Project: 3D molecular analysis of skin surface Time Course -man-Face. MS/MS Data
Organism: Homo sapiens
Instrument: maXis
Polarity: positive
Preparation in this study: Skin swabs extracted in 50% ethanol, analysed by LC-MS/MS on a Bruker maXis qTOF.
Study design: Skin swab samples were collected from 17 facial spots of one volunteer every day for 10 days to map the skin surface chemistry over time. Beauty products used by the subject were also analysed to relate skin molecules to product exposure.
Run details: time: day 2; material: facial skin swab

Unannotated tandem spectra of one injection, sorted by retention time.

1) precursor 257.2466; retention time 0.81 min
129.0590	88
149.1294	61
153.1322	91
183.0856	49
197.0190	70
203.1448	61
213.9217	61
219.2059	98
231.9412	100
236.2164	68
237.2269	63
243.1460	72

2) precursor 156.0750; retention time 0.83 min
110.0675	100
111.0585	23
112.0696	24
139.0022	29
156.0751	33

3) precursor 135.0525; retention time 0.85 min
97.9911	35
132.1066	37
135.0551	100

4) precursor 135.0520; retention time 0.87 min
97.9916	35
116.0700	52
117.0369	33
119.0436	37
135.0509	100

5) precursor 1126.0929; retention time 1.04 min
104.0538	31
144.0787	25
146.0684	26
159.1104	29
187.0496	15
188.0780	32
189.0720	26
205.0911	29
346.2137	23
409.1920	20
523.0363	24
568.3098	25
680.7686	17
746.2377	18
789.9808	18
848.0639	34
879.1729	15
919.5004	19
920.6837	21
922.0156	100
922.9941	21
958.4633	16

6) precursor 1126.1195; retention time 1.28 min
146.0614	43
173.1654	34
175.1142	30
188.0697	91
190.0722	40
205.0976	100
206.1000	30
227.0778	29
249.0630	40
281.1091	25
397.1513	31
641.3699	27
677.9826	25
682.3219	41
772.2806	34
815.6324	28
902.9483	29
921.9882	25
922.9955	31
1013.2628	23
1059.1255	27
1090.0367	29

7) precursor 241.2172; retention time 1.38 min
139.1080	83
144.1123	100
193.0917	58
205.1813	52
225.0060	10
225.1836	56
239.0547	79

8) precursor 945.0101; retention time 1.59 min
220.0641	66
238.2891	100
249.0598	73
364.9931	52
376.0415	61
447.6930	48
611.9473	47
644.1207	48
673.9265	53
677.1130	60
683.5450	47
703.1077	50
739.1979	69
749.7983	34
750.2725	27
787.0751	50
806.0046	48
806.1912	50
813.6338	53
850.6747	56
901.3174	27
945.0208	53

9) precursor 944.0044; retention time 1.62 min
302.1965	28
317.1684	31
429.9206	22
450.0162	24
553.9684	30
667.5142	25
684.5443	24
686.7383	30
694.4634	22
702.9017	23
715.3087	19
719.4293	25
739.3709	29
742.1769	28
777.5003	28
799.6096	28
801.4905	23
803.2381	23
861.5877	39
876.4432	26
887.3717	19
944.0003	100

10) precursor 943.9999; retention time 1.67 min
151.1072	30
311.0026	17
327.2317	19
439.1180	34
551.6190	31
596.7841	21
634.9095	29
659.4803	28
670.0306	25
680.8416	49
702.9645	22
722.5980	40
745.5690	27
783.2153	22
789.1641	22
789.9135	24
810.6609	24
810.8763	34
874.0756	24
905.6179	25
940.5920	24
943.9890	100

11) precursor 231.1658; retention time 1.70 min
116.0700	37
118.0825	50
138.0816	35
157.1259	35
183.1126	100
195.0658	28
213.0823	48
229.1180	36
229.1462	38
229.2124	23

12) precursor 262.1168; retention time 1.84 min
99.9255	83
132.0998	85
162.9543	79
178.9646	48
180.1274	59
198.1241	65
203.0371	48
219.9428	49
243.1411	80
243.1927	58
243.9506	75
244.1179	100
247.2725	20
255.7344	61
262.1170	70

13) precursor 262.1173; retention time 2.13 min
117.0563	48
118.0684	59
120.0773	41
132.1008	100
146.0563	24
179.0072	15
203.0399	65
207.1242	33
216.1077	38
221.1546	46
222.1413	38
241.0990	37
243.1337	22
244.1184	58
244.9463	43
245.0927	36

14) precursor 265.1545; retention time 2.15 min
120.0817	44
121.0849	48
166.0841	48
200.1041	69
202.0599	84
209.1054	71
215.0937	51
215.1434	52
219.1614	67
231.0995	69
245.1053	41
249.1885	7
261.1448	66
263.1345	100

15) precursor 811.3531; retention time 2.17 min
110.0707	55
143.0795	69
164.9268	45
173.0791	84
205.1099	75
223.1007	44
229.0829	56
239.1162	50
285.0843	64
291.1822	56
385.1932	72
396.1369	55
481.1773	47
506.5321	75
508.2312	50
631.4792	53
681.6052	64
682.2860	53
683.3157	48
699.6707	52
704.9081	100
787.5942	72

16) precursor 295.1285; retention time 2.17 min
95.0854	20
99.0402	26
120.0798	54
120.9448	34
121.9516	10
136.0010	21
136.0785	36
166.0842	100
167.0911	63
197.0527	34
202.0883	19
232.1203	21
239.2362	17
247.1147	45
255.2509	16
256.2663	19
257.2517	31
263.2494	27
263.3268	12
268.7611	42
278.0908	24
293.1042	27

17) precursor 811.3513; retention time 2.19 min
110.0740	70
176.0822	24
211.1018	21
221.1015	21
249.0911	24
272.1225	29
280.0492	27
295.1043	23
298.1482	27
350.1802	24
381.1654	29
472.2388	24
509.2529	25
518.2363	29
569.0836	25
660.1505	32
700.0709	22
727.1584	24
737.5697	32
808.0454	23
809.1263	26
811.3524	100

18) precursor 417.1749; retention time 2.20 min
193.9942	30
195.0741	24
223.0947	32
269.1332	17
273.1412	28
283.1620	36
285.1481	31
299.7380	20
308.0020	22
341.1884	35
344.1468	24
358.2260	20
379.1779	20
380.2018	35
388.1731	47
390.8269	50
394.1587	36
398.8749	16
399.1929	35
415.1642	22
415.2007	33
417.1692	100

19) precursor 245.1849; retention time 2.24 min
132.0974	40
132.9704	26
156.0871	24
164.1506	31
175.1168	27
176.9971	27
181.9698	31
182.1255	26
185.0731	24
185.1192	24
186.0410	28
187.1421	29
191.1411	27
198.1297	37
199.1833	46
220.0402	29
226.1401	39
228.1348	25
236.1094	26
243.1329	59
243.2314	25
245.1869	100

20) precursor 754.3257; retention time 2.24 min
110.0644	18
161.0923	23
213.1072	22
237.1381	18
355.1960	24
358.9380	19
378.1591	17
408.1658	19
434.8036	20
446.9726	21
511.2144	24
537.5508	17
552.6337	31
579.6053	30
596.2930	17
625.6207	23
664.9810	27
684.6373	23
693.2989	23
745.6287	24
748.3104	18
754.3244	100

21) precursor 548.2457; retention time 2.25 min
136.0798	82
187.1040	78
217.1476	88
225.0732	68
256.8750	78
260.9582	73
294.2773	62
307.1850	70
319.1134	75
388.7165	73
515.5752	85
518.0003	62
525.4969	78
528.1602	75
536.2272	92
536.9049	83
537.1771	100
538.6450	97
538.7495	72
539.2595	98
543.9144	72
545.7773	98

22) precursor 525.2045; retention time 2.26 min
110.0719	33
128.0301	18
148.0620	18
194.1300	15
226.0982	18
242.1571	18
296.1547	17
329.1642	19
381.6932	17
385.1305	15
395.0757	15
414.8599	16
420.1670	18
478.6961	18
493.2226	17
503.6779	22
505.2023	20
512.2275	19
514.7125	23
522.5811	23
522.8586	18
525.2083	100

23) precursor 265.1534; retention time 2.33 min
103.0524	25
104.0556	22
105.0715	18
105.9813	12
109.1144	15
116.0679	26
116.9746	15
120.0786	100
120.1560	7
144.0000	20
158.9072	22
171.0584	23
215.1376	23
224.0620	15
229.8034	5
248.1466	16
263.1493	26
265.1530	30

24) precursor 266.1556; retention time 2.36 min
91.0495	42
117.0627	27
120.0810	100
129.9650	42
134.9029	5
166.0814	30
172.0853	24
180.0498	33
202.9774	20
207.1470	23
209.0391	36
209.1283	33
213.8577	19
222.0552	34
225.0339	34
255.1648	35
264.1449	55

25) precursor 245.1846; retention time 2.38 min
129.0906	13
132.1055	27
133.1035	13
133.9038	11
144.1001	13
151.0752	12
179.9803	13
188.0661	13
189.1019	11
196.0005	13
197.1298	34
197.1586	11
199.1717	12
200.0476	10
202.0993	11
208.9958	14
226.1130	13
227.9843	10
234.0555	10
243.1055	11
243.2377	12
245.1856	100

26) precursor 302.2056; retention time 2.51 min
116.0507	52
119.0501	49
132.0974	49
137.0590	90
191.1135	46
197.0832	46
205.0990	53
206.2428	51
211.1421	45
219.0198	48
231.1719	45
240.0801	43
249.7666	48
257.1142	54
259.0649	100
259.2536	43
271.1676	44
282.0943	52
282.1645	44
284.9495	43
285.1232	85
287.1341	84

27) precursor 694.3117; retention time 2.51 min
110.0685	75
130.0580	56
235.1317	92
239.1066	67
241.1391	87
315.1331	67
323.1471	57
342.1776	68
356.1830	60
394.2175	59
400.2191	68
550.9083	62
557.6041	83
579.2361	68
608.6177	57
612.5964	90
646.0455	60
668.6965	78
690.2624	70
690.8168	83
691.9786	68
692.2509	100

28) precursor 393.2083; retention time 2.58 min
119.0437	23
189.1131	30
195.0157	24
202.1279	30
217.0920	26
224.1483	29
235.0190	26
261.1191	30
261.7821	23
265.1191	28
277.1060	24
285.1716	26
301.6773	29
318.6801	31
333.1884	24
334.1154	28
347.1514	28
348.0493	25
355.2337	23
391.1456	28
391.2480	42
393.2113	100

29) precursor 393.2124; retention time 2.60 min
110.0770	18
147.0828	25
159.1907	21
163.0763	20
171.1078	19
201.1161	20
204.1191	20
205.0927	27
213.1568	22
216.0814	22
235.1349	23
243.1290	19
248.1558	22
265.1287	18
279.1439	23
294.1272	18
318.1934	25
375.2003	18
379.9610	27
390.3625	18
391.1542	24
393.2065	100

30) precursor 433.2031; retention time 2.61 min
144.0524	23
216.9512	28
218.0666	25
228.0957	41
243.1182	35
268.1414	47
342.6787	37
347.1104	27
348.9632	26
362.1920	23
381.1685	28
397.2307	24
410.5014	34
414.1427	30
415.2594	25
417.2064	39
419.2089	26
421.4980	33
427.5219	33
429.0418	27
430.2629	27
433.2057	100

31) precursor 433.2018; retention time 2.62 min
143.0842	14
177.9144	18
190.0612	15
216.0521	14
219.1377	11
229.1249	10
229.1580	10
233.1523	11
243.1554	9
247.1410	14
249.1287	18
275.1743	10
314.1695	14
316.1446	13
358.0450	14
360.2061	13
377.0723	14
428.2794	21
431.0558	10
431.1798	13
431.2561	16
433.2049	100

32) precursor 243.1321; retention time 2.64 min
95.0484	15
103.1017	19
129.0726	21
132.1015	55
133.0462	22
144.1052	31
147.9263	19
153.0879	20
167.1476	16
188.2218	25
197.1317	100
197.8832	15
198.1289	21
201.1837	20
207.1356	21
223.1748	21
225.0549	17
235.2385	17
241.0742	16
241.1051	18
241.1418	19
243.1315	67

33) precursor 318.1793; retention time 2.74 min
115.0516	37
120.0774	38
122.0263	40
130.0604	42
159.0928	37
160.0960	56
169.0702	56
175.1511	43
185.1246	37
188.0769	100
189.0775	37
191.8324	44
205.0993	38
213.1599	31
271.0531	52
273.1115	41
284.1776	46
296.0829	44
301.1522	69
302.1410	45
303.1139	34
316.1562	41

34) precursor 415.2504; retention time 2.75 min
161.0923	46
173.0895	39
173.1209	45
187.0795	44
187.1394	45
201.9100	36
213.1599	100
221.1310	35
258.1206	33
267.1060	49
284.1574	33
309.1976	43
328.9910	38
339.8550	48
343.0620	41
353.1809	61
376.1339	50
388.4420	61
399.6940	48
404.4390	45
410.7273	43
413.2747	53

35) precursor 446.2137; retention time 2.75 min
104.8981	18
109.9079	17
130.0714	20
132.0952	24
133.1082	21
178.1163	17
203.1109	19
227.1319	20
247.1286	15
265.1438	100
325.1863	20
345.7065	18
368.1747	15
389.1406	16
415.2006	21
418.7078	23
430.1969	17
436.2491	24
439.1764	19
440.2156	17
441.4483	17
444.2271	17

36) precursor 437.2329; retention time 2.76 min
99.0521	20
150.1131	16
181.0502	17
213.1222	16
231.1691	15
249.0943	16
249.1194	17
270.1823	19
313.2038	15
353.3419	19
354.1991	18
380.1707	19
380.2018	19
400.7213	17
405.1920	16
417.1496	25
419.2049	15
427.2382	22
432.5160	15
434.2935	17
435.2355	17
437.2335	100

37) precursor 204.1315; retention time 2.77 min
103.0109	23
103.0533	39
118.0642	28
120.0818	44
129.0976	18
146.0684	39
146.9550	26
158.1160	100
159.1198	36
163.1094	30
186.0167	21
187.0115	26
188.0622	38

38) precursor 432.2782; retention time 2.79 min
130.0536	34
133.0899	32
134.0860	27
159.0603	25
177.1178	24
179.0446	27
236.1432	34
241.1610	32
267.1256	34
273.0623	25
275.0953	29
280.1191	27
300.1809	38
371.2228	29
383.2270	27
398.1994	30
415.2516	100
416.2567	26
422.0010	36
429.8916	29
430.2427	34
430.2892	28

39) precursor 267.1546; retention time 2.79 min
120.0840	23
129.0682	19
144.0405	27
152.0482	28
157.0610	18
161.0646	26
171.1391	16
172.7859	20
191.0009	20
192.9948	19
209.1285	16
218.0873	14
220.1083	18
226.1043	28
240.1730	20
246.9722	11
247.2288	9
249.1167	35
249.1540	10
265.1409	33
267.1569	100

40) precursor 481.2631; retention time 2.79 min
94.0422	23
194.1245	29
204.1305	24
211.1134	24
219.1084	19
266.1474	21
270.1463	26
290.1676	21
318.1438	24
345.0668	26
376.1572	21
421.1551	19
423.2612	23
436.9896	29
447.8739	23
465.1808	20
466.0827	20
475.7529	44
478.4221	36
479.2365	21
479.4893	29
481.2633	100

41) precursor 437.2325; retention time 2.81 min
148.0039	20
170.0601	16
177.0500	24
189.1267	22
208.1394	21
265.0509	18
278.1438	16
281.1292	17
366.1648	17
372.6755	22
379.1815	18
387.8694	17
393.1672	21
416.2230	17
418.0482	24
429.1653	22
432.2467	20
434.2642	23
434.6790	28
435.2103	37
435.7295	22
437.2301	100

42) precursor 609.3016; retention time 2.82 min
237.1136	25
314.0354	28
323.1472	25
353.1509	24
379.1273	24
425.1096	33
534.7396	34
544.2161	24
562.2715	23
573.6169	27
581.9747	24
603.9623	27
604.9899	31
605.6804	29
606.2175	25
606.4545	23
606.5035	33
606.8859	24
607.3175	26
607.3518	25
607.5873	29
609.3046	100

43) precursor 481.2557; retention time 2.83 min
110.0686	11
120.0774	11
157.1682	15
204.1214	12
219.1112	11
233.0854	12
267.1808	11
272.1585	11
279.1783	14
285.7633	11
287.3603	11
310.6657	11
325.0966	12
422.9212	12
439.1972	17
442.3896	13
447.5410	11
468.5565	12
478.2782	14
478.9706	12
479.2232	16
481.2613	100

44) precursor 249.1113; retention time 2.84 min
103.0493	48
105.0694	53
115.9543	20
117.0542	59
123.1103	47
128.0729	51
130.0627	59
131.0884	33
139.0726	46
148.8768	46
161.0569	53
183.1234	65
184.1213	42
185.1138	14
187.0741	42
188.0253	41
203.0768	49
204.1418	53
213.1163	33
233.1584	31
249.1111	100

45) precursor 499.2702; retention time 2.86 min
130.0605	36
133.0848	52
146.0228	53
155.0719	47
182.0424	34
209.1775	50
221.1311	35
263.1267	35
267.1559	34
271.0958	39
274.1059	42
287.1480	37
305.1584	38
376.1186	34
376.1804	54
383.2777	35
385.2362	38
395.0997	44
437.8763	49
483.2446	41
488.8303	54
493.7358	100

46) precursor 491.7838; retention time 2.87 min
129.0976	100
140.0744	49
161.9144	54
188.0664	47
201.1275	57
216.1342	49
244.1096	50
278.1453	53
280.1725	60
330.1437	54
376.2190	74
386.1900	58
387.7051	53
413.2079	47
442.7542	49
447.0824	54
450.7553	48
486.4738	70
488.4959	71
489.4774	74
489.5786	62
489.6843	53

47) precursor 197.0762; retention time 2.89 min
82.0356	28
97.1006	47
137.0403	28
170.1067	48
195.0599	39
195.0960	33
197.0769	100

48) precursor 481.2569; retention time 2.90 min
110.0309	12
149.1902	11
181.0532	11
219.1199	13
267.1643	13
287.0970	12
294.8442	16
301.1763	11
321.1395	12
349.1935	14
350.1723	11
406.6913	16
439.7184	12
467.7465	11
468.5302	13
468.7289	15
471.5680	11
471.8836	11
477.7600	11
478.2498	12
479.2443	11
481.2569	100

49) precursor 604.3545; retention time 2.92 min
195.1322	71
249.1348	73
323.1363	64
327.0838	68
361.2189	60
374.2176	60
430.2048	62
469.1465	71
507.9793	66
520.3310	68
543.2274	61
550.4225	80
563.5887	60
585.3209	71
590.6344	70
591.0844	100
592.1542	90
595.6221	60
596.4530	97
601.2595	99
602.5981	62
602.8012	71

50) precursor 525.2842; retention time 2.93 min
158.0253	10
229.1371	12
264.1154	11
319.2025	10
328.1613	11
449.6826	11
455.0289	14
469.2850	11
470.5448	11
481.4044	10
484.2689	10
486.7642	11
487.2321	10
493.2140	10
504.9968	13
505.2517	14
516.8010	13
517.5115	11
520.6086	10
522.2797	10
523.2529	14
525.2861	100

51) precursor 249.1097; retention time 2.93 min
99.0105	53
115.0538	37
130.0809	59
135.0510	41
142.9534	63
178.9141	46
201.0089	46
206.1402	44
213.1077	55
215.1405	40
219.1732	56
219.9547	33
223.1631	56
232.0687	26
249.1091	100

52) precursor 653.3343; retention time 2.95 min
152.0555	16
201.1218	15
221.1074	18
231.2206	15
284.1609	15
346.1916	19
351.1852	17
361.7454	16
418.1013	15
504.2501	16
571.7741	20
588.5281	18
610.3779	17
617.6221	15
628.1675	16
633.8821	18
649.5060	20
650.0895	16
650.3541	16
651.3156	18
651.6940	22
653.3350	100

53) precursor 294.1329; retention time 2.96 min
98.9728	60
181.0743	68
202.1732	26
202.1930	63
203.1024	54
209.1487	55
212.8404	65
221.1311	51
223.0731	57
237.0862	49
249.1540	54
254.0694	69
255.9318	15
263.1428	100
273.1412	43
276.9238	48
279.1307	43
279.1606	71
280.0825	77
292.1169	55
294.1307	66

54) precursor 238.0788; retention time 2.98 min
120.0823	73
120.1625	14
125.0191	25
127.0389	24
144.0907	22
149.0494	20
160.0709	21
166.0806	29
192.1030	100
192.1275	36
204.0793	23
205.1897	24
207.0585	24
211.7964	16
220.0966	23
222.1741	26
222.9669	15
226.1492	20
227.0540	21
238.0818	49

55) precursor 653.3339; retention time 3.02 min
134.0606	7
181.0501	7
212.1093	7
232.0899	6
307.1590	6
440.1780	7
509.6812	8
513.5347	6
537.9155	7
556.2330	7
564.8798	7
603.5273	7
610.2936	8
610.7706	7
634.7340	10
641.0073	7
641.1282	8
642.6863	6
647.5392	8
649.1000	8
651.3257	7
653.3307	100

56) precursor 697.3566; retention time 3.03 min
181.9510	15
314.0566	16
367.2091	15
411.2317	15
450.0666	18
569.3445	16
638.8222	18
663.8371	16
665.1762	21
675.3424	16
675.6838	15
681.2853	20
691.6441	15
693.6345	20
694.1116	17
694.3423	16
694.6938	15
695.0033	19
695.3444	25
695.5228	18
695.8483	15
697.3578	100

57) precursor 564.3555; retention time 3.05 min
130.0628	25
200.1437	27
221.1371	26
267.1551	36
310.2031	27
447.7393	31
477.1563	26
518.6036	29
541.6615	27
547.3310	55
552.9526	31
558.2537	37
559.6418	32
560.7724	32
561.1024	35
561.1448	27
561.2532	28
562.3394	25
562.5240	28
562.6537	29
562.8009	43
564.3535	100

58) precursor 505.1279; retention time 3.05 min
107.0927	15
191.1413	16
196.1291	14
213.1397	14
234.1413	15
239.0763	17
373.1986	15
413.2040	17
421.1308	17
428.4158	14
488.2894	17
491.4787	14
495.8211	19
496.9075	19
499.5597	19
500.9085	21
502.7632	16
503.0042	15
503.2141	20
503.3837	15
503.6025	15
505.1313	100

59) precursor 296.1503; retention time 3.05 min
127.1108	35
147.0323	45
192.9479	46
194.1107	36
221.1253	39
225.0910	51
232.1507	56
236.0669	45
239.2332	39
240.2378	38
255.0730	38
255.1684	39
255.2304	46
256.1071	32
259.1003	57
269.1007	38
275.2572	51
277.1426	48
278.1176	38
279.1009	41
291.1959	44
296.1494	100

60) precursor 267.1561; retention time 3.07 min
107.0494	6
109.0998	5
136.1148	5
152.0433	5
153.0906	6
158.8244	8
171.0767	5
179.0100	5
205.0860	6
217.0863	5
219.1060	5
221.0737	5
229.0618	6
229.2208	5
231.1450	6
245.0867	6
246.9379	6
249.1100	14
250.1136	13
265.1004	6
265.1400	13
267.1566	100

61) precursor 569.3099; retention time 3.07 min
122.0351	19
212.0921	20
267.1470	19
268.1579	19
352.1421	15
387.1607	17
387.6739	18
434.9493	22
488.2849	17
498.1816	15
507.7424	20
524.3347	19
533.6592	18
536.6657	24
548.7764	21
560.2446	21
563.2589	26
565.0269	18
566.6555	16
567.2474	15
567.7742	17
569.3160	100

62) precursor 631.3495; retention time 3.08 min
129.0592	18
133.0854	20
144.0382	23
183.1586	19
228.1801	17
301.1664	22
308.1349	18
323.1369	18
364.1722	17
374.1027	19
482.2565	20
499.1905	17
519.0342	22
543.2885	18
563.2825	17
587.9926	17
600.0564	21
627.1357	28
628.8713	20
629.2965	22
629.4730	26
631.3504	100

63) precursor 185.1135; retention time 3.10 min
97.9892	22
108.9813	11
141.9574	15
143.9879	17
145.1054	15
146.0636	19
154.0894	12
155.0693	11
158.9548	14
159.9651	8
163.1119	17
165.0878	12
171.0973	15
174.0203	19
176.0346	18
179.1271	12
183.1010	25
185.1154	100
